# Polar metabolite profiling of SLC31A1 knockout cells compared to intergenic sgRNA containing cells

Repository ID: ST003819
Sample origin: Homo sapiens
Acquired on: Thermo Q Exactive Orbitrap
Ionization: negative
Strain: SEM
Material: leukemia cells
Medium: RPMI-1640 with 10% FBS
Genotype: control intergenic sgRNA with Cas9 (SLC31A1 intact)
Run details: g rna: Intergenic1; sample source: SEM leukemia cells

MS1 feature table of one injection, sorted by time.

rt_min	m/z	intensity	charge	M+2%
3.91	190.970	5.2e5	-	-
3.91	143.958	4.7e5	-	-
3.91	263.954	3.8e5	-	-
3.93	89.024	1.4e6	-	-
3.93	92.014	1.2e6	-	-
3.93	108.975	1.0e6	-	-
3.93	178.984	9.7e5	-	-
3.93	97.983	6.5e5	-	-
3.93	230.962	4.9e5	-	-
3.93	91.437	4.7e5	-	-
3.93	151.001	4.1e5	-	-
3.95	152.984	1.1e6	-	-
3.95	175.025	9.2e5	-	-
3.95	96.999	9.0e5	-	-
3.95	154.014	8.6e5	-	-
3.95	155.963	8.1e5	-	-
3.95	84.975	6.5e5	-	-
3.95	296.956	3.4e5	-	-
3.95	127.963	3.1e5	-	-
3.96	383.950	1.2e6	-	-
3.96	308.960	7.9e5	-	-
3.96	136.990	4.9e5	-	-
3.98	187.948	6.7e5	-	-
3.98	111.990	5.3e5	-	-
3.98	427.182	4.6e5	-	-
4.00	138.968	2.0e6	-	-
4.00	106.996	1.6e6	-	-
4.00	260.923	8.1e5	-	-
4.00	111.986	6.7e5	-	-
4.02	395.168	1.5e6	-	-
4.06	213.982	1.0e6	-	-
4.06	291.949	8.3e5	-	-
4.06	187.960	7.2e5	-	-
4.06	98.991	6.5e5	-	-
4.06	156.996	5.8e5	-	-
4.08	127.004	2.2e6	-	-
4.10	167.958	7.6e5	-	-
4.12	106.996	2.3e6	-	-
4.14	302.966	1.3e6	-	-
4.14	176.018	8.8e5	-	-
4.18	395.994	1.7e6	-	-
4.18	151.994	1.4e6	-	-
4.19	619.959	1.5e6	-	-
4.23	258.008	1.6e6	-	-
4.23	148.997	1.2e6	-	-
4.25	350.964	1.6e6	-	-
4.27	259.963	1.6e6	-	-
4.27	208.974	1.5e6	-	-
4.27	230.995	1.3e6	-	-
4.27	229.998	1.3e6	-	-
4.27	109.983	8.4e5	-	-
4.29	152.984	2.2e6	-	-
4.29	202.014	1.5e6	-	-
4.29	243.990	1.3e6	-	-
4.29	173.026	1.2e6	-	-
4.31	426.922	1.6e6	-	-
4.31	241.974	1.4e6	-	-
4.31	192.979	1.2e6	-	-
4.31	275.013	1.2e6	-	-
4.33	244.007	1.5e6	-	-
4.33	141.985	1.4e6	-	-
4.35	138.980	2.0e6	-	-
4.35	394.908	1.5e6	-	-
4.35	154.981	1.3e6	-	-
4.35	147.015	1.3e6	-	-
4.37	198.986	1.6e6	-	-
4.37	170.991	1.6e6	-	-
4.37	140.051	1.4e6	-	-
4.37	78.905	1.1e6	-	-
4.39	174.014	1.4e6	-	-
4.39	153.945	1.3e6	-	-
4.40	197.978	2.1e6	-	-
4.40	218.990	2.0e6	-	-
4.42	205.982	2.0e6	-	-
4.44	215.987	1.9e6	-	-
4.44	219.982	1.3e6	-	-
4.44	75.009	1.2e6	-	-
4.46	259.870	1.1e6	-	-
4.50	257.936	2.4e6	-	-
4.50	258.028	1.8e6	-	-
4.50	198.014	1.6e6	-	-
4.52	262.977	1.8e6	-	-
4.52	176.017	1.5e6	-	-
4.54	147.015	1.9e6	-	-
4.58	258.024	2.3e6	-	-
4.58	173.026	2.0e6	-	-
4.60	812.923	2.4e6	-	-
4.60	139.029	1.9e6	-	-
4.61	310.977	2.4e6	-	-
4.61	140.990	2.2e6	-	-
4.61	259.963	2.2e6	-	-
4.61	306.841	2.1e6	-	-
4.61	108.003	1.4e6	-	-
4.63	151.994	1.6e6	-	-
4.65	243.990	2.1e6	-	-
4.67	126.986	2.1e6	-	-
4.67	307.127	2.0e6	-	-
4.67	154.982	1.3e6	-	-
4.69	156.996	2.2e6	-	-
4.69	197.977	1.8e6	-	-
